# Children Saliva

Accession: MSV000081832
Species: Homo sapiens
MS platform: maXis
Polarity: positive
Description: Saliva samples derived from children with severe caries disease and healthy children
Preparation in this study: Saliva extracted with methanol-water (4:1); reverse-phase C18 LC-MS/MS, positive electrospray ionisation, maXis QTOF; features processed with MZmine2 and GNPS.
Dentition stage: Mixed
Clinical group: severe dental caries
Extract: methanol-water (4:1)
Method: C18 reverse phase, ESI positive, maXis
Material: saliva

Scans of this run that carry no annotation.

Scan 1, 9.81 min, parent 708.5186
LARGE (over 40%): 383.1416 / 439.1998 / 495.2657 / 551.3283 / 607.3901 / 663.4524 / 708.5139
MEDIUM (10 to 40%): 327.0777 / 328.0817 / 384.1443 / 440.2060 / 496.2740 / 552.3292 / 608.3901 / 664.4589
SMALL (up to 10%): 184.1455 / 251.0470 / 307.0959 / 364.1695 / 440.2580 / 553.3324 / 609.3930 / 609.4289 / 663.3878 / 664.5500 / 665.4706 / 669.4056

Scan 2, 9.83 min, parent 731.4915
LARGE (over 40%): 686.4377 / 687.4444 / 731.4979
MEDIUM (10 to 40%): 439.2007 / 495.2656 / 551.3365 / 663.4580 / 664.4360 / 688.4483 / 727.4689
SMALL (up to 10%): 284.2728 / 327.0715 / 383.1432 / 440.2050 / 497.2419 / 542.7556 / 552.3240 / 552.4275 / 607.3174 / 608.3942 / 609.3871 / 658.6049 / 664.3248 / 666.4619 / 685.4321 / 689.4781 / 728.0033 / 728.4736

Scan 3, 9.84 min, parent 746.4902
LARGE (over 40%): 495.2683 / 663.4528
MEDIUM (10 to 40%): 83.0606 / 439.2060 / 551.3315 / 607.3949 / 664.4620 / 746.4999
SMALL (up to 10%): 84.0436 / 327.0827 / 328.0836 / 383.1379 / 384.1493 / 440.2054 / 496.2723 / 552.3322 / 553.3417 / 556.4308 / 608.3953 / 608.4540 / 609.4055 / 665.4559 / 685.4319

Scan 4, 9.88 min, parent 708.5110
LARGE (over 40%): 439.2004 / 495.2654 / 551.3326 / 607.3925 / 663.4547 / 708.5132
MEDIUM (10 to 40%): 327.0777 / 328.0784 / 383.1371 / 440.2011 / 496.2645 / 552.3276 / 608.3992 / 664.4551
SMALL (up to 10%): 251.0461 / 384.1426 / 441.2112 / 609.3913 / 663.3674 / 665.4616 / 706.4836

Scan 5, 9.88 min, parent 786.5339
LARGE (over 40%): 124.0873 / 663.4545
MEDIUM (10 to 40%): 123.0907 / 125.0822 / 439.2004 / 495.2665 / 551.3250 / 664.4584
SMALL (up to 10%): 122.0959 / 126.0798 / 127.0867 / 327.0804 / 383.1396 / 496.2641 / 552.3231 / 607.3878 / 608.3972 / 665.4473 / 786.5440

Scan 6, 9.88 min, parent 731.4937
LARGE (over 40%): 686.4450 / 687.4423 / 731.4902
MEDIUM (10 to 40%): 495.2646 / 496.2581 / 551.3278 / 607.3901 / 607.4235 / 663.2113 / 687.4863 / 688.4472
SMALL (up to 10%): 329.0789 / 383.1360 / 385.1377 / 439.1992 / 551.3720 / 552.3563 / 553.1887 / 663.4576 / 664.4468 / 664.5012 / 685.7062 / 686.3524 / 688.5458 / 727.4650 / 728.5057 / 729.5072 / 729.6196

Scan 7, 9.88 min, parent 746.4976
LARGE (over 40%): 495.2611 / 551.3196 / 607.3873 / 663.4474 / 664.4634
MEDIUM (10 to 40%): 83.0649 / 309.0790 / 327.0715 / 383.1399 / 384.1490 / 439.2036 / 448.2062 / 496.2737 / 553.3285 / 607.3365 / 608.3879 / 665.4448 / 685.4424
SMALL (up to 10%): 87.0568 / 238.9732 / 240.9843 / 280.0217 / 463.3357 / 585.3548 / 609.3860 / 663.2790 / 665.4731 / 743.6075

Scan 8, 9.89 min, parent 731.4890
LARGE (over 40%): 687.4395 / 731.4903
MEDIUM (10 to 40%): 440.2303 / 495.2561 / 663.4464 / 664.4556 / 686.4330 / 727.4769
SMALL (up to 10%): 310.1716 / 439.2027 / 497.2603 / 607.3679 / 608.3828 / 614.5490 / 641.5860 / 664.5803 / 678.3024 / 685.4243 / 688.4674 / 697.5607 / 723.2322 / 728.4827 / 729.4872 / 729.6673 / 729.7142

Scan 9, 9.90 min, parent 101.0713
LARGE (over 40%): 101.0704
MEDIUM (10 to 40%): 100.0736 / 100.1083 / 101.1163

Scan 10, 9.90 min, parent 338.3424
LARGE (over 40%): 338.3458
MEDIUM (10 to 40%): 95.0849 / 223.1546 / 261.1422 / 298.9972 / 322.3269

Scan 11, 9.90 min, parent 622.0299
LARGE (over 40%): 622.0284
MEDIUM (10 to 40%): 187.0965 / 266.9348 / 349.9671 / 539.9991
SMALL (up to 10%): 186.9637 / 229.9253 / 271.9316 / 329.0023 / 332.9982 / 354.9412 / 383.2943 / 393.9709 / 395.9575 / 405.3292 / 477.9958 / 478.9790 / 519.5001 / 619.5000

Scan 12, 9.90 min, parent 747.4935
LARGE (over 40%): 83.0602 / 383.1348 / 439.1965 / 495.2588 / 551.3354 / 607.3964 / 663.4466 / 664.4562
MEDIUM (10 to 40%): 84.0630 / 174.1030 / 197.1531 / 223.9911 / 254.9735 / 270.9954 / 280.0329 / 439.2327 / 496.2639 / 504.4875 / 505.3864 / 552.3060 / 608.3797 / 663.4969 / 678.4758 / 686.4660 / 744.8467 / 745.5480 / 745.5856 / 745.7081

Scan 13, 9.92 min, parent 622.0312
LARGE (over 40%): 622.0287
MEDIUM (10 to 40%): 210.2231 / 252.9318 / 292.9485 / 619.4639
SMALL (up to 10%): 164.0204 / 227.9427 / 267.0342 / 274.9260 / 281.2484 / 283.2368 / 311.9461 / 331.9518 / 336.9453 / 367.2017 / 379.8478 / 393.9717 / 453.9817 / 455.9848 / 476.0014 / 477.9968 / 540.0108 / 619.4333 / 620.4462

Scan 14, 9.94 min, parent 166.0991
LARGE (over 40%): 166.1005
MEDIUM (10 to 40%): 123.8597 / 124.0816 / 125.0818 / 149.0832

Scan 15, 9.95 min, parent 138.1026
LARGE (over 40%): 138.0998
SMALL (up to 10%): 80.9470 / 110.0972

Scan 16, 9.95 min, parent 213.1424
LARGE (over 40%): 213.1417
MEDIUM (10 to 40%): 145.0461 / 196.1453
SMALL (up to 10%): 97.0866 / 153.1597 / 170.1852 / 171.1901 / 172.1079 / 194.0919 / 195.1259 / 197.1068

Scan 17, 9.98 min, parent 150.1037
LARGE (over 40%): 80.9514 / 82.9415 / 134.0750 / 146.0298 / 150.0999
MEDIUM (10 to 40%): 109.0493 / 139.9869

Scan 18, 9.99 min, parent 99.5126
LARGE (over 40%): 88.0047
MEDIUM (10 to 40%): 77.9990 / 78.9987 / 83.9982 / 89.0031 / 96.0093 / 97.0105 / 98.0068
SMALL (up to 10%): 76.9329 / 90.9460 / 91.0068
